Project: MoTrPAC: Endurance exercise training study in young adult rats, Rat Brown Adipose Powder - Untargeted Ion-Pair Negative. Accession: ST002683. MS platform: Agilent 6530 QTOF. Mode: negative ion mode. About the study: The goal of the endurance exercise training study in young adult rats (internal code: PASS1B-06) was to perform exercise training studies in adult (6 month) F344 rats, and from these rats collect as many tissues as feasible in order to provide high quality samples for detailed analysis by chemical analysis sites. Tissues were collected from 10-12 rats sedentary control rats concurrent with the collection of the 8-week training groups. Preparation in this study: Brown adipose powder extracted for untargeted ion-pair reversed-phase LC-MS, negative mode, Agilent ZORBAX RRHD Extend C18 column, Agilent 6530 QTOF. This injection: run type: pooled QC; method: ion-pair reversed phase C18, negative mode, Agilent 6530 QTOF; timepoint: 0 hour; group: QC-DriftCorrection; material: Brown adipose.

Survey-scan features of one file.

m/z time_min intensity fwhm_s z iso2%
1105.002 14.24 2.6e3 22 1 -
926.006 14.24 2.3e3 8 - -
1008.994 14.24 2.3e3 30 - -
1042.996 14.24 2.2e3 21 1 -
1124.154 14.24 2.1e3 11 - -
910.966 14.24 2.0e3 10 - -
231.933 14.25 4.3e3 20 - -
1185.000 14.25 3.4e3 26 - -
1173.001 14.25 3.1e3 28 1 91
1148.999 14.25 3.0e3 23 - -
1154.007 14.25 2.8e3 28 1 -
1120.010 14.25 2.8e3 25 - -
1134.014 14.25 2.7e3 37 - -
1040.993 14.25 2.6e3 21 - -
1178.003 14.25 2.6e3 8 1 -
1146.999 14.25 2.4e3 20 - -
1084.017 14.25 2.4e3 15 - -
1076.992 14.25 2.3e3 23 - -
1080.992 14.25 2.3e3 22 - -
994.004 14.25 2.3e3 14 - -
994.987 14.25 2.1e3 23 - -
1000.989 14.25 2.0e3 13 - -
996.696 14.27 8.8e3 15 - -
979.978 14.27 7.6e3 28 1 -
1191.000 14.27 3.1e3 31 - -
1132.996 14.27 3.0e3 25 - -
1088.991 14.27 2.9e3 34 - -
1124.005 14.27 2.8e3 33 - -
1162.013 14.27 2.7e3 33 - -
1034.003 14.27 2.7e3 33 - -
1146.018 14.27 2.5e3 12 - -
1126.009 14.27 2.5e3 37 - -
1055.998 14.27 2.4e3 9 1 -
1003.995 14.27 2.2e3 31 - -
992.989 14.27 2.2e3 21 - -
1026.993 14.27 2.1e3 9 - -
402.280 14.27 1.9e3 19 - -
1010.986 14.27 1.8e3 15 - -
992.255 14.29 4.7e3 7 1 -
434.268 14.29 4.5e3 6 1 -
484.256 14.29 4.3e3 28 - -
1116.999 14.29 3.4e3 26 - -
1196.014 14.29 3.2e3 30 1 -
1143.002 14.29 3.1e3 21 - -
1048.002 14.29 2.9e3 31 - -
1139.000 14.29 2.8e3 30 1 -
1070.004 14.29 2.8e3 34 - -
1138.011 14.29 2.6e3 11 - -
1106.996 14.29 2.6e3 29 - -
1004.992 14.29 2.4e3 29 - -
1022.001 14.29 2.2e3 29 - -
468.264 14.29 2.1e3 28 - -
970.994 14.29 2.1e3 24 - -
943.996 14.29 1.9e3 10 - -
1182.014 14.30 3.1e3 34 - -
1177.001 14.30 3.0e3 28 - -
1168.010 14.30 2.8e3 21 - -
1058.001 14.30 2.8e3 30 - -
456.288 14.30 2.7e3 6 - -
494.260 14.30 2.7e3 9 - -
1120.997 14.30 2.6e3 33 - -
1030.003 14.30 2.5e3 40 - -
1188.997 14.32 3.1e3 20 1 -
1054.005 14.32 2.8e3 30 - -
1144.997 14.32 2.6e3 19 - -
1001.999 14.32 2.5e3 33 - -
1025.994 14.32 2.1e3 8 - -
329.193 14.32 2.0e3 4 - -
1100.009 14.34 2.9e3 36 - -
1080.003 14.34 2.7e3 28 - -
1108.020 14.34 2.5e3 7 - -
1013.997 14.34 2.5e3 30 - -
1084.006 14.34 2.5e3 11 - -
266.201 14.34 2.5e3 6 - -
998.002 14.34 2.5e3 24 - -
1036.996 14.34 2.4e3 20 - -
1096.004 14.34 2.3e3 20 - -
955.995 14.34 2.3e3 32 1 -
1108.990 14.34 2.1e3 21 - -
937.994 14.34 2.1e3 29 - -
972.001 14.34 2.1e3 36 - -
974.002 14.34 2.1e3 22 - -
919.993 14.34 1.9e3 25 - -
985.996 14.34 1.9e3 35 - -
972.233 14.35 4.2e3 6 1 -
544.258 14.35 3.5e3 29 - -
1042.004 14.35 2.7e3 34 - -
1184.015 14.35 2.7e3 43 - -
1104.007 14.35 2.6e3 27 - -
1160.015 14.35 2.6e3 33 - -
1046.007 14.35 2.5e3 36 - -
1096.016 14.35 2.4e3 17 - -
1152.017 14.35 2.4e3 21 - -
995.995 14.35 2.2e3 26 - -
976.001 14.35 2.1e3 18 - -
1060.010 14.35 2.1e3 22 - -
968.994 14.35 2.0e3 21 - -
560.258 14.35 1.9e3 9 - -
961.999 14.35 1.9e3 17 - -
1033.002 14.35 1.8e3 8 - -
572.287 14.37 5.0e3 25 - -
1194.013 14.37 2.8e3 36 - -
1116.006 14.37 2.7e3 29 - -
1118.005 14.37 2.6e3 27 - -
1086.008 14.37 2.5e3 37 - -
744.923 14.37 2.4e3 4 - -
1174.011 14.37 2.4e3 32 - -
1028.004 14.37 2.4e3 34 - -
1092.009 14.37 2.3e3 21 - -
1022.998 14.37 2.0e3 9 - -
964.000 14.37 1.9e3 16 - -
350.111 14.39 6.6e3 6 - -
1072.002 14.39 3.2e3 24 - -
1198.009 14.39 3.1e3 24 - -
1132.010 14.39 2.8e3 32 - -
690.008 14.39 2.7e3 5 - -
990.001 14.39 2.7e3 33 - -
774.982 14.39 2.5e3 6 - -
605.032 14.39 2.5e3 5 - -
1020.000 14.39 2.4e3 25 - -
1102.007 14.39 2.4e3 42 - -
969.999 14.39 2.4e3 24 - -
913.996 14.39 2.0e3 33 - -
957.995 14.39 1.9e3 25 1 -
915.989 14.39 1.9e3 20 - -
567.295 14.40 4.0e3 6 1 -
309.140 14.40 3.3e3 11 - -
1018.272 14.40 3.2e3 6 - -
1052.008 14.40 2.9e3 38 - -
1128.008 14.40 2.7e3 33 - -
1180.014 14.40 2.7e3 32 - -
1009.997 14.40 2.3e3 20 - -
952.001 14.40 2.0e3 23 - -
1012.000 14.42 2.5e3 33 - -
1018.007 14.42 2.3e3 20 - -
991.999 14.42 2.2e3 18 - -
1056.009 14.42 2.2e3 9 - -
934.003 14.42 2.0e3 8 - -
1030.998 14.42 1.9e3 21 - -
503.297 14.44 7.0e3 4 - -
976.945 14.44 6.6e3 12 - -
379.141 14.44 3.4e3 8 - -
1142.010 14.44 3.0e3 31 - -
440.142 14.44 2.8e3 5 - -
1152.005 14.44 2.7e3 13 - -
1090.006 14.44 2.6e3 34 - -
1108.006 14.44 2.6e3 18 - -
1188.018 14.44 2.6e3 38 - -
1178.012 14.44 2.6e3 33 - -
1008.001 14.44 2.5e3 30 - -
1156.015 14.44 2.5e3 31 - -
810.564 14.44 2.1e3 11 - -
891.962 14.45 8.0e3 10 - -
787.218 14.45 6.4e3 8 1 -
948.237 14.45 5.9e3 8 1 -
872.194 14.45 5.8e3 8 1 -
702.245 14.45 4.8e3 7 1 -
617.271 14.45 4.7e3 7 1 -
957.167 14.45 4.6e3 7 1 -
595.289 14.45 4.5e3 8 - -
1042.141 14.45 4.4e3 9 1 -
1146.885 14.45 4.3e3 12 - -
520.268 14.45 4.2e3 7 - -
1127.113 14.45 3.5e3 8 1 -
1172.006 14.45 2.9e3 22 - -
1144.013 14.45 2.7e3 38 - -
1170.016 14.45 2.6e3 33 - -
1164.008 14.45 2.6e3 22 - -
975.993 14.45 2.5e3 17 - -
981.990 14.45 2.5e3 27 - -
1076.004 14.45 2.5e3 24 - -
970.215 14.45 2.4e3 7 1 -
450.340 14.45 2.3e3 11 - -
1036.008 14.45 2.2e3 34 - -
999.997 14.45 2.1e3 28 - -
1061.912 14.47 4.4e3 13 - -
1166.012 14.47 2.7e3 25 - -
354.212 14.47 2.7e3 9 - -
1176.012 14.47 2.7e3 33 - -
1023.998 14.47 2.7e3 28 - -
1192.012 14.47 2.6e3 28 - -
1088.000 14.47 2.4e3 13 - -
503.366 14.49 5.9e3 6 1 -
1062.001 14.49 2.8e3 32 - -
1148.010 14.49 2.6e3 38 - -
987.997 14.49 2.4e3 33 - -
959.998 14.49 2.1e3 26 - -
512.290 14.49 2.0e3 14 - -
498.285 14.49 1.9e3 6 - -
893.976 14.49 1.9e3 18 - -
389.293 14.50 5.0e3 28 - -
794.923 14.50 3.5e3 5 - -
494.313 14.50 3.3e3 31 - -
1136.006 14.50 3.0e3 23 - -
1150.017 14.50 2.8e3 35 - -
1026.006 14.50 2.7e3 30 - -
1112.012 14.50 2.6e3 35 - -
1074.005 14.50 2.6e3 27 - -
977.982 14.50 2.4e3 18 1 -
1114.008 14.50 2.4e3 15 - -
